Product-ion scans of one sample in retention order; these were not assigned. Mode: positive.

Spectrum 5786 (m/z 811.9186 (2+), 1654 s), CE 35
mass  relative abundance
666.6794  175
680.1516  250
680.9323  600
723.4812  169
736.9006  726
737.5551  999
788.9475  358
794.1177  156
1165.5461  152
1166.5260  168

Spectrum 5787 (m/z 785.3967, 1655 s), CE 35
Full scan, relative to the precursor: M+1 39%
mass  relative abundance
537.5247  999
543.1057  443
623.4081  513
643.4907  572
657.4649  490
704.4893  390
736.8522  374
748.0926  984
767.1608  411
767.8880  260

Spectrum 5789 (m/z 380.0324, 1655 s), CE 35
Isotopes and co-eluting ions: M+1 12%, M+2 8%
mass  relative abundance
311.9681  999

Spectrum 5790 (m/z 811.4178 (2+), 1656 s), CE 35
mass  relative abundance
666.2136  110
680.3866  483
722.8638  125
736.9410  999
788.4993  173
793.6656  78
1066.4868  62
1164.4733  63
1165.4995  165
1222.5869  56

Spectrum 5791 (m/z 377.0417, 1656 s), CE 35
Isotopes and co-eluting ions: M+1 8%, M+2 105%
mass  relative abundance
308.0192  333
308.9781  999

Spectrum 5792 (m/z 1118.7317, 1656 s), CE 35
mass  relative abundance
749.5631  399
809.2853  101
832.0045  999
938.3833  312
956.7852  360
989.2695  226
1082.6155  82
1100.7648  480

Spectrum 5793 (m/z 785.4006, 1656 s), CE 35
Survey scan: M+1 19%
mass  relative abundance
553.4968  446
558.8062  524
587.5054  312
605.4061  404
624.4151  372
628.0711  355
679.7407  482
749.5026  819
753.2385  503
767.2472  999

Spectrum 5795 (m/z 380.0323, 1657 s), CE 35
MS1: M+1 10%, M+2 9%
mass  relative abundance
311.9073  999

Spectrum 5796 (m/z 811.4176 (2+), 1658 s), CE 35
mass  relative abundance
666.4940  95
680.3777  481
723.0125  100
728.2109  67
736.9295  999
788.3621  135
788.9945  80
793.5677  83
1165.5024  138
1222.5327  59

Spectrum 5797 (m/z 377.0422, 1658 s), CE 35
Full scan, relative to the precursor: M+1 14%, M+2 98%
mass  relative abundance
307.9876  286
309.0123  999

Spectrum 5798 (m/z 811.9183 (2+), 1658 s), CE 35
mass  relative abundance
666.7809  80
679.9813  92
680.7430  440
681.4105  92
723.3278  117
736.6175  290
737.4479  999
788.8035  172
1165.4901  87
1166.4797  154

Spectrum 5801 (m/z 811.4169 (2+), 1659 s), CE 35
mass  relative abundance
666.4445  161
680.2083  568
680.9667  136
722.8404  131
736.7919  999
737.4569  338
788.4697  205
793.6432  125
1165.4708  185
1222.4766  90

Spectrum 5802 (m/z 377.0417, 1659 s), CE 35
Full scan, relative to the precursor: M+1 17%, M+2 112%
mass  relative abundance
308.0201  273
308.9976  999

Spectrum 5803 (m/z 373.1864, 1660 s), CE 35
mass  relative abundance
136.1291  201
164.0824  346
211.0936  550
267.3005  191
278.2343  278
285.1716  999
292.1059  274
298.1264  232
313.2056  323
355.0538  865

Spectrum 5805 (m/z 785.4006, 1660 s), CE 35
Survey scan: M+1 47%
mass  relative abundance
315.1688  219
461.3234  116
604.9729  160
623.5018  124
643.3157  141
703.0601  138
749.1690  188
751.0541  227
753.4107  189
767.1499  999

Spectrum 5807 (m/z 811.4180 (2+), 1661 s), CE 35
mass  relative abundance
666.4971  167
680.2610  558
680.9734  209
722.7060  104
736.7773  999
737.4862  490
788.5135  248
794.0494  92
1066.4741  101
1165.5483  231

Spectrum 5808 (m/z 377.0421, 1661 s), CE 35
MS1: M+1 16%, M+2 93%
mass  relative abundance
308.0143  300
308.9977  999

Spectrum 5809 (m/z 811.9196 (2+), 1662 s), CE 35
mass  relative abundance
666.7014  146
680.1776  201
680.9150  477
723.5911  126
736.7084  302
737.4489  999
788.9800  291
794.1358  105
1165.5035  108
1166.4756  171

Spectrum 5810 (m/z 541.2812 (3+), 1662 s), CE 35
mass  relative abundance
456.2888  14
482.0339  12
491.3845  113
497.8687  44
509.7604  97
525.5714  57
582.8262  29
680.0569  43
736.5363  999
737.5507  20

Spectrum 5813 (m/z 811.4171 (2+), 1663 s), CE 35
mass  relative abundance
666.5616  102
680.3848  517
722.8042  97
736.9314  999
737.8569  60
788.4824  167
793.5910  72
1066.5137  70
1164.6890  67
1165.5540  151

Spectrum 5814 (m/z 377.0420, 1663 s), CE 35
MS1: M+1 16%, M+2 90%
mass  relative abundance
308.0038  288
309.0127  999

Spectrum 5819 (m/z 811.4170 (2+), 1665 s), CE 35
mass  relative abundance
666.1678  124
680.3688  623
722.8375  95
736.8115  999
737.6008  265
788.5104  236
794.1116  91
1066.4702  77
1164.7836  105
1165.6066  156

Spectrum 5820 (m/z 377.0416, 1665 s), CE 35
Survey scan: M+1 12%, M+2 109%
mass  relative abundance
308.0796  357
309.0064  999

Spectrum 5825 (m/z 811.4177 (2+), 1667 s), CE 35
mass  relative abundance
666.4576  122
680.3936  584
723.0245  149
736.8123  999
737.5464  272
788.5806  189
793.6523  117
1164.6351  98
1165.5402  146
1222.5762  78

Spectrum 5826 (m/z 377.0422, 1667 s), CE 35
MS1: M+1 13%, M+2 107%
mass  relative abundance
307.9483  304
308.9730  999

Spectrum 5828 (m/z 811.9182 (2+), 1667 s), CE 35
mass  relative abundance
680.6684  586
681.4091  133
723.4056  162
736.7419  461
737.3941  999
738.0063  216
789.0047  273
794.0826  129
1165.5000  149
1166.5675  144

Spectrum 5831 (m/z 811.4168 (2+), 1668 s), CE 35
mass  relative abundance
666.3801  132
680.3735  602
723.0440  147
736.7748  999
737.4857  283
788.4835  215
793.5826  108
1066.4707  93
1165.4799  194
1222.5803  64

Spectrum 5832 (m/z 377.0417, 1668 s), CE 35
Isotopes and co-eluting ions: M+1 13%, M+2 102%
mass  relative abundance
308.0009  300
308.9854  999

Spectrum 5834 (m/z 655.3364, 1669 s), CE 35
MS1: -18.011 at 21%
mass  relative abundance
282.9459  291
433.7537  154
443.3177  152
475.3239  227
493.3199  675
524.4266  213
609.3846  311
611.3124  340
637.1767  999
640.0364  428

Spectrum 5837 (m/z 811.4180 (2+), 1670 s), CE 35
mass  relative abundance
666.5557  152
680.2742  614
680.9684  191
722.9223  153
728.0565  86
736.8021  999
737.4512  330
788.5778  218
793.6750  109
1165.5818  186

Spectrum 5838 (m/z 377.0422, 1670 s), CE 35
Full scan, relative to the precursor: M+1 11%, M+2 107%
mass  relative abundance
307.9711  304
309.0468  999

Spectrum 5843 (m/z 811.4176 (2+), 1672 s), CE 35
mass  relative abundance
666.1317  135
680.2444  524
680.9852  155
722.9974  120
736.8494  999
737.5457  291
788.4728  155
1164.5488  104
1165.5338  206
1222.5144  82

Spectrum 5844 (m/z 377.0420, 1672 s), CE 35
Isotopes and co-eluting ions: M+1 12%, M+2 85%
mass  relative abundance
307.9884  322
308.9882  999

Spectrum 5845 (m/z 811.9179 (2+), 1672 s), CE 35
mass  relative abundance
666.9864  125
680.1940  194
680.9203  456
723.6016  124
736.7036  290
737.4297  999
788.9673  232
794.0035  125
1165.4902  103
1166.5295  127

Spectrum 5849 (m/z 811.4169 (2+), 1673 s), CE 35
mass  relative abundance
666.4725  100
680.4009  590
722.9806  155
736.7750  999
737.5128  340
788.5729  241
793.9190  73
1066.4325  83
1165.5157  194
1222.5752  79

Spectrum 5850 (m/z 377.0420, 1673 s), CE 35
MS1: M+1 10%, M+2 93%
mass  relative abundance
307.9927  310
308.9891  999

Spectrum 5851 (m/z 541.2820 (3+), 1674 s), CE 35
mass  relative abundance
456.2214  15
491.3618  140
497.7368  32
509.8018  88
525.5466  71
582.8345  27
626.3091  13
680.0590  60
736.5727  999
737.5239  20

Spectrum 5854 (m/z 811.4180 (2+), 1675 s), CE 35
mass  relative abundance
666.2021  113
680.4443  572
722.9950  152
736.4723  230
737.1705  999
788.5052  212
793.5498  109
1066.3910  80
1164.4688  65
1165.4816  178

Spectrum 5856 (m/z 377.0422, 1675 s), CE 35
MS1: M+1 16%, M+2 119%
mass  relative abundance
307.9609  324
308.9601  999

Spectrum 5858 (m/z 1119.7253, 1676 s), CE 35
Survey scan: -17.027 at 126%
mass  relative abundance
608.4667  753
749.4615  549
835.3074  437
927.2876  764
948.3964  697
964.5851  740
981.8220  821
1079.3774  999
1083.5768  410
1101.4469  400

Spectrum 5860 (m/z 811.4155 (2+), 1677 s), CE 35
mass  relative abundance
666.2458  124
680.2424  504
680.9449  149
722.7768  112
736.7872  999
737.4793  379
788.4930  230
1164.6104  79
1165.5317  177
1222.6206  82

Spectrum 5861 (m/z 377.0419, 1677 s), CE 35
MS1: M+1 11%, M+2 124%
mass  relative abundance
307.9957  289
309.0136  999

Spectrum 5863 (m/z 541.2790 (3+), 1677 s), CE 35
mass  relative abundance
456.2706  14
482.0593  16
491.3394  126
497.8229  31
509.6633  63
525.7215  52
582.8867  23
679.9633  54
736.5164  999
737.4379  29

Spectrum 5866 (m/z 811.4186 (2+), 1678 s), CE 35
mass  relative abundance
666.5136  107
680.2231  507
680.8527  195
722.8147  140
736.7576  999
737.4861  404
788.4130  163
793.5998  101
1164.5586  107
1165.5115  197

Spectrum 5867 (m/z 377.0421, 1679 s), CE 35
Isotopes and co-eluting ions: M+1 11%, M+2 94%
mass  relative abundance
307.9905  328
308.9636  999

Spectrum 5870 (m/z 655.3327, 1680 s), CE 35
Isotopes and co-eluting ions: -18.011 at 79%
mass  relative abundance
475.2900  194
493.4824  410
509.2210  168
573.7817  190
601.0690  247
611.3538  999
619.2475  495
623.4305  275
630.8803  193
637.4590  497

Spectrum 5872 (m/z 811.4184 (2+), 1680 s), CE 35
mass  relative abundance
666.1459  112
680.2908  458
681.0605  234
722.7548  129
728.1805  99
736.7870  999
737.4879  421
788.5157  252
794.0255  94
1165.5493  205

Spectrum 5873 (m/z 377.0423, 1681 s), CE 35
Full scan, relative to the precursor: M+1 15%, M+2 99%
mass  relative abundance
308.0527  361
308.9887  999

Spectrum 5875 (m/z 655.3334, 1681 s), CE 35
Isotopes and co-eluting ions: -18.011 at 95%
mass  relative abundance
443.2154  400
475.3468  249
493.3009  902
565.2029  227
601.0775  251
603.3918  406
609.4431  267
611.2845  493
619.1624  202
637.2499  999

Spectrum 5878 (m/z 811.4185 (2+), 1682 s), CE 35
mass  relative abundance
666.2914  124
680.2581  475
680.9646  154
722.8313  109
736.4000  202
737.1765  999
788.5965  208
793.6981  110
1164.5421  114
1165.5625  175

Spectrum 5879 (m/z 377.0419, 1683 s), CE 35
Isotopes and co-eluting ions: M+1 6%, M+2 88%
mass  relative abundance
307.9155  298
308.9089  999

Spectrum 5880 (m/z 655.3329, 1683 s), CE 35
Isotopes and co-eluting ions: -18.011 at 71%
mass  relative abundance
288.8732  153
443.2003  495
475.1691  190
493.3177  999
518.4854  191
563.4700  204
605.2273  150
609.6251  156
619.3057  645
637.1245  955

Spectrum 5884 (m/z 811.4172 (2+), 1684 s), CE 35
mass  relative abundance
666.5017  117
679.9603  163
680.6210  430
722.9296  159
736.7930  999
737.3939  279
788.3497  145
789.0227  102
794.0349  81
1165.5740  174

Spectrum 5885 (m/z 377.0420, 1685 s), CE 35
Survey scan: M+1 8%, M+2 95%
mass  relative abundance
308.1288  373
309.0428  999

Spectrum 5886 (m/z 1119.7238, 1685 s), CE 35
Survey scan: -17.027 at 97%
mass  relative abundance
727.5680  255
731.2212  58
801.2346  84
886.2622  342
957.2695  999
963.1884  85
1023.2838  461
1064.2251  117

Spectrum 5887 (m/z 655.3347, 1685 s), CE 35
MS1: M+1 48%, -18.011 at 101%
mass  relative abundance
271.1968  111
299.1740  102
443.2262  193
475.3083  281
493.4177  619
609.2456  101
611.2886  332
619.0605  321
623.4301  250
637.2785  999

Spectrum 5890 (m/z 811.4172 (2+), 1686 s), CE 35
mass  relative abundance
666.3659  143
680.4637  585
722.8492  124
736.8044  999
737.5350  244
788.3796  144
789.0397  84
1164.4567  79
1165.5293  198
1222.5408  98

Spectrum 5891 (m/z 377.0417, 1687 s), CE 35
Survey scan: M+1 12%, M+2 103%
mass  relative abundance
308.0435  335
308.9810  999

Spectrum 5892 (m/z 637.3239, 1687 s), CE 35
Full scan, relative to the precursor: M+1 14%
mass  relative abundance
211.0621  149
283.1716  208
411.3701  229
475.3451  527
493.2784  300
576.3317  142
577.3658  354
583.2719  151
601.2061  305
619.3360  999

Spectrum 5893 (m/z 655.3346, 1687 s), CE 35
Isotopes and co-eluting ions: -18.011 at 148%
mass  relative abundance
443.3889  272
475.2394  231
493.3425  658
511.3681  173
545.3741  157
609.4973  241
611.2006  232
616.1762  109
637.2045  999
642.2631  198

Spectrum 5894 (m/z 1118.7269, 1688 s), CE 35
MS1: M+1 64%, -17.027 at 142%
mass  relative abundance
635.5271  999
639.1830  759
648.3531  349
773.2177  864
827.5948  719
956.9158  927
987.4817  346
1012.2401  664
1032.8662  296
1100.1714  609

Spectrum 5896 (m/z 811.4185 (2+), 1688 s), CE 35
mass  relative abundance
666.4089  198
680.2625  501
681.0384  209
722.8880  181
736.7654  999
737.4621  380
788.5770  232
793.7416  92
1164.6492  106
1165.6279  208

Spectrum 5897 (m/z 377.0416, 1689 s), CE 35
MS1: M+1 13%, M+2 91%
mass  relative abundance
307.9706  298
309.0200  999

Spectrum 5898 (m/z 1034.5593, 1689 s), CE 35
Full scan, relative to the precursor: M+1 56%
mass  relative abundance
398.4016  44
416.2943  79
560.4706  15
578.4580  37
872.3428  23
902.4583  75
1016.4923  999
1017.5067  35

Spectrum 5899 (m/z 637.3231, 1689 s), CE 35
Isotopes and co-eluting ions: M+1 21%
mass  relative abundance
283.2289  208
355.3265  106
457.3028  113
475.2127  463
493.3687  415
576.3956  287
577.4461  445
583.3452  144
601.2186  248
619.2607  999

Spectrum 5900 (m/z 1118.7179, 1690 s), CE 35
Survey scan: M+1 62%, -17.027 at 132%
mass  relative abundance
534.4656  999
595.9143  796
794.3619  662
809.2119  320
956.5306  967
971.4897  825
1056.1158  617
1070.9663  729
1100.3414  228

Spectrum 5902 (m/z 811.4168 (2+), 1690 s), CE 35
mass  relative abundance
666.3365  91
679.8242  70
680.4835  438
723.0753  84
736.9921  999
788.5051  154
1066.4320  56
1164.5715  72
1165.5261  147
1222.6219  61

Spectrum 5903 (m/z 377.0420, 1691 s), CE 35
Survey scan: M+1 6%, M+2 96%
mass  relative abundance
308.0419  313
309.0224  999

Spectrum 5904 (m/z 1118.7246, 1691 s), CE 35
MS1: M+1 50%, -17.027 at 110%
mass  relative abundance
979.2949  611
1058.6560  999
1100.2334  601

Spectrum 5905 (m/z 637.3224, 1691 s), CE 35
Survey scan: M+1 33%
mass  relative abundance
211.0766  157
283.1755  173
355.1371  119
475.2908  469
493.2353  436
576.4166  206
577.4227  289
583.2784  113
601.3143  172
619.2433  999

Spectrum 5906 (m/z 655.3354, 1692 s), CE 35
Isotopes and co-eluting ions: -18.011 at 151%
mass  relative abundance
393.1879  360
442.0221  318
443.3026  561
475.4693  634
493.3505  933
564.6076  436
601.2343  314
611.4704  483
619.5562  638
637.3657  999

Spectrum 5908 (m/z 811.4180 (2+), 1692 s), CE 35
mass  relative abundance
666.5301  176
680.4628  655
722.8373  149
736.7813  999
737.4782  349
788.5654  198
793.9538  89
1066.4995  98
1164.6698  96
1165.5568  170

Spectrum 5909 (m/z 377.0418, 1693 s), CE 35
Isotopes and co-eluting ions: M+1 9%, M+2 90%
mass  relative abundance
308.0069  291
309.0024  999

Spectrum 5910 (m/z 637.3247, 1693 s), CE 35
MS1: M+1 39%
mass  relative abundance
211.2037  119
283.1027  236
411.2961  169
457.2525  108
475.2965  400
493.3383  326
576.3727  135
577.3683  260
601.2880  286
619.3538  999

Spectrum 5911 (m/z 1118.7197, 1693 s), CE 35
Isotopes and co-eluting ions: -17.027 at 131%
mass  relative abundance
666.4816  510
736.3748  999
739.5157  526
780.5565  559
934.1205  452
943.5122  848
960.4088  427
985.7361  424
1086.4153  942
1096.6589  664

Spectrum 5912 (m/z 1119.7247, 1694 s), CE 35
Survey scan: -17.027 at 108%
mass  relative abundance
557.1777  246
599.3549  93
671.1420  223
731.4590  157
763.2645  227
795.4447  217
905.5670  274
957.3735  999

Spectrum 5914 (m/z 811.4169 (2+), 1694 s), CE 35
mass  relative abundance
666.2122  130
679.9157  128
680.5298  389
722.9633  143
736.9385  999
788.4526  176
793.6608  69
1066.4988  75
1165.5679  177
1222.5280  71

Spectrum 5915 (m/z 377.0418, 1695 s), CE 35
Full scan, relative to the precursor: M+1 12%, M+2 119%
mass  relative abundance
307.9974  309
308.9781  999

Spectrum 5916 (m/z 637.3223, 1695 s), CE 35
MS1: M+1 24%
mass  relative abundance
211.1406  146
283.0557  180
355.1605  147
475.3160  615
493.2720  457
576.3976  272
577.4122  362
601.3210  422
618.7337  155
619.3750  999

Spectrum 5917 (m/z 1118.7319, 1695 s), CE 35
mass  relative abundance
439.4090  473
666.2371  999
668.4345  479
754.6115  715
955.9937  867
1100.2643  979
1101.6899  220

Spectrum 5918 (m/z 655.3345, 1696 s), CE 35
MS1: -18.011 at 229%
mass  relative abundance
315.2360  65
331.1603  999
443.1627  121
475.3289  57
493.3466  257
574.5641  59
601.1660  55
611.1914  94
632.8248  64
637.0626  276

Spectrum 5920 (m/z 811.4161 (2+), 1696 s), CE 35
mass  relative abundance
666.2318  92
679.8401  72
680.4689  424
723.0715  106
736.9473  999
788.5144  159
793.7177  74
1066.5115  56
1164.5110  69
1165.5359  164

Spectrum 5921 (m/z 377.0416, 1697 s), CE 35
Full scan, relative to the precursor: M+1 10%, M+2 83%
mass  relative abundance
308.1211  390
309.0390  999

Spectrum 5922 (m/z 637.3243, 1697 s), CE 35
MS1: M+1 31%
mass  relative abundance
211.2080  142
283.2407  161
411.1560  159
475.2684  483
493.2644  384
576.4183  291
577.3916  219
583.2889  148
601.2565  336
619.2530  999

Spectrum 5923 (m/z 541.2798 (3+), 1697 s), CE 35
mass  relative abundance
456.2243  11
491.3514  123
497.7264  27
509.7291  99
525.3658  37
582.9019  16
626.2558  14
680.0240  37
736.5215  999
737.5057  23

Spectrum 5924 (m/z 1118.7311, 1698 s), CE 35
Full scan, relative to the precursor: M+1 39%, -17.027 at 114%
mass  relative abundance
606.0828  406
609.1141  172
790.3313  368
852.0870  153
907.7806  768
938.1484  923
1030.6093  497
1072.7141  999

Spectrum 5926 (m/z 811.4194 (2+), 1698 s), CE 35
mass  relative abundance
666.3099  120
680.3989  717
722.9910  175
736.7636  999
737.4797  333
788.5270  336
793.3304  88
1164.5974  114
1165.5190  201
1222.5723  110

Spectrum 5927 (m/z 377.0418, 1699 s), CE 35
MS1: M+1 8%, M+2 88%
mass  relative abundance
308.0474  311
309.0226  999

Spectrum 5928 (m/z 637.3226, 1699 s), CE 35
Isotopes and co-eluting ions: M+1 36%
mass  relative abundance
209.1769  131
211.1972  135
283.2495  178
355.2857  129
475.1782  664
493.3297  367
576.3549  261
577.4506  191
601.2515  395
619.2616  999

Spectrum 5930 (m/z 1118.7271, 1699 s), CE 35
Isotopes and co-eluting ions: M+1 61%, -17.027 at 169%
mass  relative abundance
416.8209  694
501.5831  511
825.0177  658
920.4696  327
988.8466  419
1073.5533  659
1086.6713  420
1088.6011  999
1100.5498  527

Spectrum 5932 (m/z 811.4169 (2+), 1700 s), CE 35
mass  relative abundance
666.4725  147
680.2792  489
681.0005  161
722.7781  120
736.7291  999
737.5094  323
788.5325  252
794.0607  112
1165.5469  211
1166.6067  93

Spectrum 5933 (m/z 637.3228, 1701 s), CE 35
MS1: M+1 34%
mass  relative abundance
283.2249  213
355.2726  148
457.1841  152
475.2614  644
493.2034  512
576.3541  257
577.3140  183
583.3080  163
601.2217  302
619.3392  999

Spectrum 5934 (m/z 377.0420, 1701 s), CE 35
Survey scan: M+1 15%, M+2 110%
mass  relative abundance
308.0018  319
308.9983  999

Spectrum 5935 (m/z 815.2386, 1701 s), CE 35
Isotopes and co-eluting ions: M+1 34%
mass  relative abundance
330.2679  113
345.1156  999
437.9587  94
440.9268  50
507.1967  685
639.1808  41
651.6956  53
652.8705  90
771.3371  94
796.9551  256

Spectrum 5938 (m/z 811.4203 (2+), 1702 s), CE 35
mass  relative abundance
666.2459  116
680.2374  410
681.0018  141
722.7899  121
736.8890  999
788.5134  170
793.5770  84
1066.4414  80
1164.6450  92
1165.5549  137

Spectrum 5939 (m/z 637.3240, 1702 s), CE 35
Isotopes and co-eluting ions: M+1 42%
mass  relative abundance
283.2019  245
411.2712  97
457.1508  137
475.3047  399
493.2476  435
576.3792  201
577.4301  193
583.2421  101
601.3536  294
619.2182  999

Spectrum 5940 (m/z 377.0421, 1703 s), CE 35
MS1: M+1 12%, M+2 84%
mass  relative abundance
307.9996  317
309.0107  999

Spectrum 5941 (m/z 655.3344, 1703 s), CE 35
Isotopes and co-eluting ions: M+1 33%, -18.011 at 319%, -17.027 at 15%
mass  relative abundance
316.1023  273
331.1669  999
427.3314  215
492.7065  457
493.3804  591
573.8314  249
601.4070  207
611.4843  566
623.2035  234
637.3818  591

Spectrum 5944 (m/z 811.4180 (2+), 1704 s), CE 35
mass  relative abundance
666.5036  128
680.2651  529
680.8798  143
722.7955  107
736.7860  999
737.4695  352
788.5705  257
1066.4241  71
1164.4669  82
1165.5574  171

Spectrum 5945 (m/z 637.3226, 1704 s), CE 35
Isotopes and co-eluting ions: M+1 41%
mass  relative abundance
209.1906  134
211.2410  152
283.2378  192
475.2839  626
493.2739  394
576.3500  334
577.5260  159
583.2334  140
601.3176  371
619.3344  999

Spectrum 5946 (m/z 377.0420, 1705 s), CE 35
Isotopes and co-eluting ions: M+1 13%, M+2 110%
mass  relative abundance
307.9568  331
308.9623  999

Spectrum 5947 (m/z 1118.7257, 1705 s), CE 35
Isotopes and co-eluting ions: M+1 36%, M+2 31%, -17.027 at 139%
mass  relative abundance
745.4250  247
747.9313  262
1035.9703  220
1058.2002  281
1072.6567  146
1074.4478  109
1097.9651  326
1100.6619  999

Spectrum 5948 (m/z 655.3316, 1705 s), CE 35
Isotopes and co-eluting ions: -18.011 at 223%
mass  relative abundance
283.2880  273
319.2824  209
331.0703  999
436.2449  148
443.1982  169
453.1700  192
493.0766  364
619.2265  226
623.3455  184
637.3038  974

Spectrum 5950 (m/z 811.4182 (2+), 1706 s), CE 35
mass  relative abundance
666.1478  87
680.2509  378
681.0004  141
723.0280  140
736.9058  999
788.4683  194
793.6992  77
1066.4659  72
1165.5234  144
1222.5601  68

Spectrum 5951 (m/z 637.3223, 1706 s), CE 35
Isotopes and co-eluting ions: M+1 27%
mass  relative abundance
211.1478  116
283.1597  114
457.2792  121
475.2233  444
493.3943  331
576.3641  257
577.3748  137
583.2836  112
601.2311  319
619.3294  999

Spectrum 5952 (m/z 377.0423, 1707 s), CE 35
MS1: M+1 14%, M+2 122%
mass  relative abundance
308.0011  282
308.9846  999

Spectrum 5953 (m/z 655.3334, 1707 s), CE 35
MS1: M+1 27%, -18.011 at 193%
mass  relative abundance
331.0563  464
443.0493  493
475.2786  276
493.3306  498
574.3788  113
601.5893  121
611.3776  292
619.3771  245
623.2557  232
637.1850  999

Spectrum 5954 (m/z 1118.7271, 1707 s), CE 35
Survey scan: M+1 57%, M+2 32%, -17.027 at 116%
mass  relative abundance
676.2044  170
747.3181  308
755.2595  654
938.6036  999
944.5425  566
956.5990  947

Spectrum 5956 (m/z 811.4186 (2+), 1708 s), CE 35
mass  relative abundance
666.2593  105
680.3019  364
680.9847  132
722.8415  101
736.9888  999
788.3231  103
793.7976  75
1164.5278  65
1165.5176  125
1222.5123  72

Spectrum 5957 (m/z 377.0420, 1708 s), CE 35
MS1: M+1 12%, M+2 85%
mass  relative abundance
308.1244  361
309.0216  999

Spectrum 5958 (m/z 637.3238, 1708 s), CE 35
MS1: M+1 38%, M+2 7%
mass  relative abundance
211.1493  150
283.2383  165
411.1929  112
457.2061  152
475.3511  452
493.3085  313
576.4354  229
583.2632  120
601.2629  291
619.2391  999

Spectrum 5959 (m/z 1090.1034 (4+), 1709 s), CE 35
mass  relative abundance
722.5841  355
786.0473  545
1050.4520  692
1209.5365  451
1394.3889  537
1412.9872  844
1413.7706  999
1458.6630  343
1574.6576  582
1575.3717  641

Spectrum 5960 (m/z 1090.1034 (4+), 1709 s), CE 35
mass  relative abundance
722.0219  999
758.0006  239
766.9575  304
785.8883  757
1037.6470  485
1143.7788  326
1236.6709  280
1412.5873  686
1457.4999  317
1574.4110  725

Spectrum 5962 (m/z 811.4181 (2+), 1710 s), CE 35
mass  relative abundance
666.5615  92
680.3620  642
723.1103  124
736.7760  999
737.5770  334
788.4365  225
793.6885  93
1066.4402  92
1165.4875  174
1222.5396  90

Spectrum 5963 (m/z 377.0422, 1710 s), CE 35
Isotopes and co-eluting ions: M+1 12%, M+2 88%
mass  relative abundance
308.0437  366
308.9851  999

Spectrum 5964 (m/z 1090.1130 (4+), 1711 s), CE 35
mass  relative abundance
722.1145  377
767.1896  240
786.1561  505
1037.7355  342
1050.3776  579
1209.5596  223
1394.5138  252
1412.9930  999
1413.7872  586
1575.0406  859

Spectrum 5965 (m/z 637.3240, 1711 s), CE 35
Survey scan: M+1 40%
mass  relative abundance
211.2297  126
283.2403  155
355.1022  158
457.3499  170
475.2065  607
493.3282  489
576.3475  201
577.3871  155
601.2617  308
619.2419  999

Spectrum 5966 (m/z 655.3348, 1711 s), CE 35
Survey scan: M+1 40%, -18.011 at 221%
mass  relative abundance
301.1516  209
316.1595  191
331.2606  450
443.4311  238
475.3092  359
492.3434  205
493.4073  405
611.3657  859
619.4733  221
637.3586  999

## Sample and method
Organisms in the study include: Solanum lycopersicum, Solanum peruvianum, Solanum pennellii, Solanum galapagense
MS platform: LTQ-FT (Thermo Fisher Scientific)
Sample: cultivar: LA0716; organism: Solanum pennellii; tissue: fruit
Dataset: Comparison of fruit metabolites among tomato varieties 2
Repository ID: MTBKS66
